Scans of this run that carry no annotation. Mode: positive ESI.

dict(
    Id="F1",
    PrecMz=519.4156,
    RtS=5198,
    peaks=[(197.0419, 57), (208.0650, 66), (231.1297, 64), (248.0986, 58), (303.1953, 72), (311.2357, 74), (317.2013, 75), (327.2358, 95), (331.3187, 82), (359.2640, 63), (389.2436, 57), (414.1193, 64), (418.2270, 73), (419.3653, 148), (423.3368, 61), (432.4508, 64), (433.2661, 60), (434.4407, 145), (435.2020, 98), (436.9444, 121), (445.2828, 166), (459.2729, 492), (460.3622, 155), (461.3528, 479), (462.3030, 111), (473.3039, 65), (475.5661, 105), (476.6943, 161), (477.4693, 113), (483.5477, 89), (499.4368, 54), (501.5019, 999), (502.3809, 140), (503.0932, 73), (510.4553, 187), (511.1981, 129)]
)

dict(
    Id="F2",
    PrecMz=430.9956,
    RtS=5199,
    peaks=[(98.9841, 999), (104.9921, 294), (200.1310, 31), (207.9674, 35), (208.9535, 473), (210.9505, 243), (246.0835, 35), (302.1523, 30), (311.2948, 243), (312.2990, 42), (320.9205, 63), (343.0166, 49), (361.0240, 46), (427.3276, 34)]
)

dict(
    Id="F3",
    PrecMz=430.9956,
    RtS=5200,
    peaks=[(208.9827, 127), (211.0480, 43), (237.1358, 48), (247.2608, 34), (285.0479, 36), (287.2499, 60), (299.2965, 47), (311.3446, 311), (312.3433, 78), (319.0247, 549), (320.9336, 999), (322.0233, 56), (341.0796, 30), (343.1326, 79), (344.9360, 65), (346.1235, 37), (349.2179, 190), (350.8696, 30), (361.4204, 47), (370.3394, 35), (371.2908, 116), (373.2203, 48), (375.2523, 61), (386.3127, 35), (395.4281, 48), (412.3440, 44), (413.4202, 293), (414.3053, 56)]
)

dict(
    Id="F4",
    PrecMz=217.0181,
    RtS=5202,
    peaks=[(95.0857, 34), (114.9638, 44), (119.1395, 55), (128.9375, 50), (141.1437, 84), (144.9597, 42), (155.0933, 816), (157.1688, 542), (158.0358, 170), (158.9892, 144), (161.1538, 71), (173.0807, 635), (175.1506, 129), (181.1059, 46), (199.2082, 999)]
)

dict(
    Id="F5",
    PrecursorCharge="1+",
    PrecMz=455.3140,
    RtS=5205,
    peaks=[(123.0006, 84), (209.0305, 83), (221.0543, 118), (225.1543, 108), (264.1257, 82), (265.2594, 80), (267.0461, 133), (268.3346, 83), (281.0522, 175), (283.1551, 80), (307.2549, 173), (315.1573, 366), (323.2410, 91), (325.2625, 213), (329.2296, 89), (349.1397, 124), (359.3202, 165), (362.3947, 132), (366.3318, 83), (367.2025, 204), (370.1542, 168), (371.1778, 443), (373.1299, 277), (381.2910, 99), (382.2187, 139), (395.2705, 522), (396.3774, 115), (397.3107, 150), (398.1241, 168), (412.3789, 91), (413.3489, 164), (419.3881, 143), (421.4481, 78), (437.3494, 999), (438.4075, 337), (446.9787, 156)]
)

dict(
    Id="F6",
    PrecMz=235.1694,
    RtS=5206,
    peaks=[(123.1242, 67), (135.0534, 48), (138.1788, 38), (153.0827, 40), (175.0438, 47), (177.1823, 115), (179.1201, 135), (189.1204, 58), (192.9294, 999), (207.1361, 117), (217.1286, 524), (218.0839, 61)]
)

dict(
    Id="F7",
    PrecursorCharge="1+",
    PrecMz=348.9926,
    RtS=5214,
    peaks=[(95.1144, 69), (109.0931, 40), (119.0832, 41), (121.0727, 69), (133.0583, 69), (148.9944, 44), (162.9481, 40), (191.0849, 47), (195.1307, 168), (205.1144, 51), (206.9525, 54), (217.2458, 60), (221.2198, 72), (231.1557, 39), (243.2078, 101), (247.0296, 47), (251.1292, 40), (253.2910, 70), (255.2743, 49), (266.9507, 112), (273.1558, 40), (279.2496, 48), (288.1633, 53), (289.3553, 69), (291.1428, 185), (292.2381, 73), (293.2674, 48), (303.2783, 41), (305.7682, 80), (308.2313, 42), (313.2836, 121), (316.3057, 37), (321.2391, 71), (331.2189, 999), (332.1620, 302), (340.2426, 79)]
)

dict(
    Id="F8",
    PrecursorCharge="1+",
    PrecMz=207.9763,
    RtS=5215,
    peaks=[(148.0756, 16), (148.1127, 18), (151.1224, 17), (166.0867, 45), (190.1217, 31), (190.1593, 28), (207.9762, 999)]
)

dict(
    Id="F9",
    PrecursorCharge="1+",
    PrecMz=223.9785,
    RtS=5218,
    peaks=[(82.0387, 37), (108.9780, 43), (109.9638, 60), (123.0841, 78), (124.0533, 192), (125.0691, 86), (126.0500, 69), (135.1565, 105), (138.9788, 39), (147.1089, 180), (149.1336, 50), (162.9580, 61), (163.9912, 752), (165.0452, 35), (166.1377, 180), (167.0209, 156), (178.0866, 87), (179.0044, 101), (181.1666, 46), (182.0442, 164), (182.9522, 65), (188.1746, 58), (189.2176, 156), (196.2128, 139), (205.1624, 105), (206.1416, 999), (207.2197, 348)]
)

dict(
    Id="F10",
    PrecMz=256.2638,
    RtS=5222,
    peaks=[(86.1076, 41), (98.1352, 71), (102.0979, 61), (111.1110, 44), (143.0902, 38), (146.0535, 51), (153.0923, 34), (156.1825, 276), (162.1974, 38), (167.1476, 116), (175.0989, 101), (180.1822, 59), (181.2036, 90), (188.1686, 85), (196.1360, 356), (197.1557, 108), (198.1601, 190), (201.2231, 130), (210.2443, 139), (211.2299, 63), (214.1785, 118), (215.1819, 76), (220.2535, 162), (221.2274, 106), (226.0219, 50), (239.2548, 999), (240.2654, 187), (246.7897, 75)]
)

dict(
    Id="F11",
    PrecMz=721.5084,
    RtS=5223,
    peaks=[(184.1230, 248), (185.1059, 163), (383.3575, 113), (429.2925, 115), (469.4514, 111), (525.4877, 173), (533.3201, 148), (534.2725, 135), (574.7447, 198), (575.5845, 115), (597.5206, 116), (603.3413, 201), (606.9904, 103), (619.6003, 116), (636.5187, 327), (639.4055, 129), (641.7459, 109), (643.5495, 252), (655.2406, 143), (658.7329, 106), (661.5923, 607), (662.3341, 157), (663.5293, 777), (664.5751, 101), (665.6584, 165), (668.5407, 103), (679.0308, 196), (685.5612, 176), (686.5175, 195), (689.7668, 193), (703.0048, 289), (703.8679, 999), (704.6517, 306), (705.5157, 168), (712.4778, 286), (713.1343, 118)]
)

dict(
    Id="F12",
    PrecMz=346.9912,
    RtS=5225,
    peaks=[(85.0890, 43), (102.0184, 109), (107.0715, 59), (134.8992, 41), (145.0686, 38), (149.1736, 53), (171.1705, 256), (173.1849, 42), (186.9988, 266), (188.0881, 92), (192.9928, 34), (197.1896, 226), (207.0734, 275), (214.1527, 37), (217.2540, 63), (219.1061, 54), (231.2604, 129), (235.2873, 70), (263.1125, 124), (264.9871, 470), (272.8247, 289), (275.2101, 36), (277.2001, 92), (287.1142, 531), (288.1168, 44), (289.0219, 239), (291.2339, 143), (293.3385, 107), (304.2574, 276), (305.1941, 34), (306.0980, 83), (318.3367, 38), (319.2260, 76), (328.3712, 432), (329.3043, 999), (332.1961, 77)]
)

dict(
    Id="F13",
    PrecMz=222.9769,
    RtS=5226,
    peaks=[(57.0015, 40), (95.1302, 42), (147.0731, 87), (152.0349, 31), (152.9842, 232), (161.1541, 32), (163.0761, 402), (164.0793, 87), (165.0569, 155), (172.0047, 62), (177.0073, 116), (179.0576, 59), (182.1743, 234), (186.1721, 30), (187.1850, 87), (195.1013, 63), (205.2155, 999), (207.0919, 200), (209.0682, 57), (210.1890, 31)]
)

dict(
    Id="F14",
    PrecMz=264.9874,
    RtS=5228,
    peaks=[(221.9931, 44), (222.9771, 999), (223.9784, 806), (224.9791, 225), (247.2428, 64), (264.9875, 853)]
)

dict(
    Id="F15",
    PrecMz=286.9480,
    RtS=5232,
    peaks=[(104.9922, 999), (177.0678, 360)]
)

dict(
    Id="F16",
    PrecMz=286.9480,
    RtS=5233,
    peaks=[(104.9288, 999), (123.0908, 77), (129.0469, 31), (139.1517, 31), (164.0668, 31), (169.0017, 70), (173.2143, 32), (175.1908, 38), (177.1077, 132), (185.1509, 49), (189.0334, 31), (202.8971, 50), (205.0534, 160), (208.2003, 37), (213.1765, 118), (224.9811, 39), (227.2093, 106), (228.0031, 30), (229.1016, 204), (231.1328, 61), (242.9196, 69), (243.8907, 175), (245.1017, 188), (251.2411, 57), (269.2313, 683), (270.1617, 119)]
)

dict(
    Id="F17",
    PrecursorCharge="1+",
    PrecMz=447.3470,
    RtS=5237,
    peaks=[(85.0268, 243), (99.0837, 200), (141.0293, 837), (148.9031, 60), (287.2589, 33), (289.0912, 999), (307.1661, 389), (429.3821, 48), (431.1494, 33)]
)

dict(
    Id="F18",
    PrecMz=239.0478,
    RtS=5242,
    peaks=[(116.9680, 274), (117.9713, 96), (138.0006, 662), (138.9844, 49), (156.0111, 69), (162.0007, 318), (179.0272, 999), (180.0113, 84), (180.9952, 482), (182.1541, 124), (195.0367, 63), (196.0396, 321), (197.0411, 774), (221.2023, 59), (222.1855, 48)]
)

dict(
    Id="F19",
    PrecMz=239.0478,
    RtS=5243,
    peaks=[(133.0110, 54), (177.1718, 45), (178.2036, 56), (179.0001, 999), (181.1116, 74), (182.1691, 83), (195.0578, 34), (196.0322, 158), (197.0892, 422), (221.1242, 579), (222.2172, 72)]
)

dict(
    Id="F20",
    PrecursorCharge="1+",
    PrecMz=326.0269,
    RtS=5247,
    peaks=[(108.9874, 53), (163.1180, 37), (180.1163, 42), (192.0931, 33), (238.2209, 51), (242.0814, 37), (243.9438, 72), (251.1642, 38), (264.1805, 39), (265.9778, 999), (267.0439, 498), (283.0567, 31), (284.1229, 42), (285.0158, 84), (307.3474, 180), (308.2329, 528), (309.2498, 209)]
)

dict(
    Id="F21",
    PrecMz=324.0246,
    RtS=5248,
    peaks=[(123.0309, 35), (129.0300, 33), (137.0805, 32), (152.0829, 31), (155.0355, 39), (167.2148, 50), (179.0923, 104), (181.0113, 37), (184.2357, 64), (212.1831, 38), (221.2002, 32), (235.2254, 36), (237.2276, 39), (238.9778, 93), (261.2079, 32), (263.9749, 871), (265.0081, 999), (266.0482, 222), (267.1976, 31), (268.2835, 43), (271.3260, 55), (278.1844, 49), (279.0782, 57), (282.2471, 109), (288.2159, 78), (289.2438, 89), (292.1441, 41), (294.0922, 30), (295.3504, 31), (305.2791, 290), (306.2691, 867), (307.3475, 245)]
)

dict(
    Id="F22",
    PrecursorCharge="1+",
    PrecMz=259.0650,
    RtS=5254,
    peaks=[(81.0886, 90), (95.1285, 195), (97.9895, 43), (109.1359, 79), (131.9430, 91), (156.8987, 108), (158.0276, 31), (160.1013, 38), (167.0847, 123), (173.1740, 120), (173.9584, 220), (175.0772, 76), (177.0002, 58), (185.0812, 38), (186.1860, 52), (187.1683, 70), (189.1129, 40), (199.1854, 125), (200.1772, 71), (201.0384, 571), (215.0114, 98), (217.0522, 999), (217.9692, 274), (221.1360, 111), (235.9900, 74), (240.1472, 75), (241.0289, 934), (242.1369, 450), (250.8689, 242)]
)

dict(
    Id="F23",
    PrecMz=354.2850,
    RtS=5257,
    peaks=[(103.0303, 999), (163.1529, 35), (175.0223, 606), (266.9594, 57), (269.2115, 32), (285.0618, 37), (294.2414, 65), (295.2636, 108), (296.2616, 36), (308.1620, 38), (312.2323, 39), (318.2684, 71), (336.2639, 271), (337.3416, 425)]
)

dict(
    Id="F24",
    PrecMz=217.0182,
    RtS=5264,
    peaks=[(99.0222, 43), (111.1163, 36), (129.0737, 33), (130.0369, 181), (133.0733, 106), (135.1532, 135), (145.0137, 37), (154.9552, 999), (157.0958, 575), (159.0525, 82), (163.0481, 45), (171.2198, 83), (173.0584, 671), (175.0633, 84), (181.0055, 39), (181.9069, 44), (189.1543, 105), (199.2176, 859)]
)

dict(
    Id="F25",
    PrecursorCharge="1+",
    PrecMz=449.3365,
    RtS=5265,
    peaks=[(85.1200, 100), (86.0350, 88), (141.0336, 503), (142.1731, 272), (151.1347, 41), (179.1403, 61), (211.2672, 55), (249.1478, 50), (287.2127, 49), (289.3625, 90), (290.1337, 236), (291.1750, 337), (295.1766, 51), (305.3051, 51), (308.2562, 144), (309.2603, 101), (331.0165, 41), (346.8972, 70), (365.0857, 43), (367.1281, 42), (368.2258, 55), (369.0902, 43), (381.2326, 40), (387.4588, 77), (389.1601, 284), (390.2745, 72), (391.2245, 212), (403.4192, 41), (404.7326, 80), (405.3725, 83), (413.4671, 70), (421.7274, 74), (430.4845, 41), (431.4403, 999), (432.3841, 112), (433.2107, 118)]
)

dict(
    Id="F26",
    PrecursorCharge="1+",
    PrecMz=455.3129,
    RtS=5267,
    peaks=[(171.0031, 67), (183.0479, 89), (209.1084, 182), (211.2165, 79), (215.1230, 129), (219.1795, 84), (233.2419, 77), (255.1505, 89), (267.1375, 113), (271.1687, 69), (281.1970, 95), (297.1450, 82), (308.2676, 78), (323.3015, 174), (325.2149, 116), (329.2982, 236), (340.3056, 75), (345.1989, 70), (353.2172, 87), (360.0659, 78), (367.3179, 234), (370.1933, 177), (371.3407, 258), (373.1412, 514), (374.2103, 127), (381.2531, 190), (389.4190, 88), (393.3399, 121), (395.3110, 409), (397.3472, 368), (409.3703, 83), (412.1779, 74), (419.5125, 156), (425.2872, 103), (437.3910, 999), (438.4846, 411)]
)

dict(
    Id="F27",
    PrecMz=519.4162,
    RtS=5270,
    peaks=[(125.1252, 68), (170.1788, 48), (248.0217, 64), (253.2059, 66), (263.2283, 53), (289.3317, 43), (305.1826, 53), (311.2255, 47), (323.1125, 43), (332.1993, 44), (338.1629, 63), (360.3523, 42), (368.8822, 61), (371.3450, 74), (373.2734, 43), (385.3145, 79), (387.1280, 58), (434.0479, 96), (434.9163, 92), (437.1570, 78), (440.6877, 52), (443.1290, 126), (445.3843, 144), (447.0902, 41), (457.4424, 47), (459.3416, 411), (460.1324, 48), (461.2321, 198), (462.2744, 62), (475.8447, 133), (476.5799, 65), (477.2888, 73), (483.2862, 115), (501.4927, 999), (502.4041, 226), (510.1731, 78)]
)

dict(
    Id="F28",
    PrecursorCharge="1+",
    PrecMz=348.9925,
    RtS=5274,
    peaks=[(86.0976, 33), (97.1139, 73), (140.9466, 43), (148.9681, 53), (163.1292, 42), (167.0770, 89), (168.0789, 39), (177.1360, 44), (179.0907, 57), (207.2434, 69), (209.2613, 39), (233.0913, 77), (235.2866, 51), (244.1922, 41), (247.1516, 52), (251.0844, 45), (252.1897, 37), (255.2066, 55), (259.2095, 44), (261.1981, 130), (267.0329, 49), (277.2005, 119), (285.3331, 93), (287.2770, 92), (289.1541, 230), (291.1850, 251), (303.2818, 94), (305.1709, 91), (307.7240, 101), (313.2795, 36), (321.2886, 72), (330.3523, 88), (331.2357, 999), (332.3639, 47), (340.2599, 53), (346.2684, 36)]
)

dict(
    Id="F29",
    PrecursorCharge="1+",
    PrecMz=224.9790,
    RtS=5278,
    peaks=[(97.1305, 31), (109.1289, 43), (113.0049, 35), (123.0741, 48), (139.1317, 39), (151.1210, 52), (152.0996, 33), (164.0808, 48), (165.1217, 137), (167.0430, 106), (179.0653, 240), (181.1005, 57), (183.0822, 254), (183.9799, 67), (193.9818, 37), (207.1341, 999), (208.1783, 82)]
)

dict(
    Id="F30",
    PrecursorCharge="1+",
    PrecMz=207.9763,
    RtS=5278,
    peaks=[(110.8418, 12), (166.0863, 48), (190.1593, 14), (207.9764, 999)]
)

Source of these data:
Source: Homo sapiens
MS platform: LTQ Orbitrap Velos
This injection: treatment: icMERS-CoV infection; time: 18 hours; material: Calu-3 2B4 cells; method: lipidomics, positive mode
Project: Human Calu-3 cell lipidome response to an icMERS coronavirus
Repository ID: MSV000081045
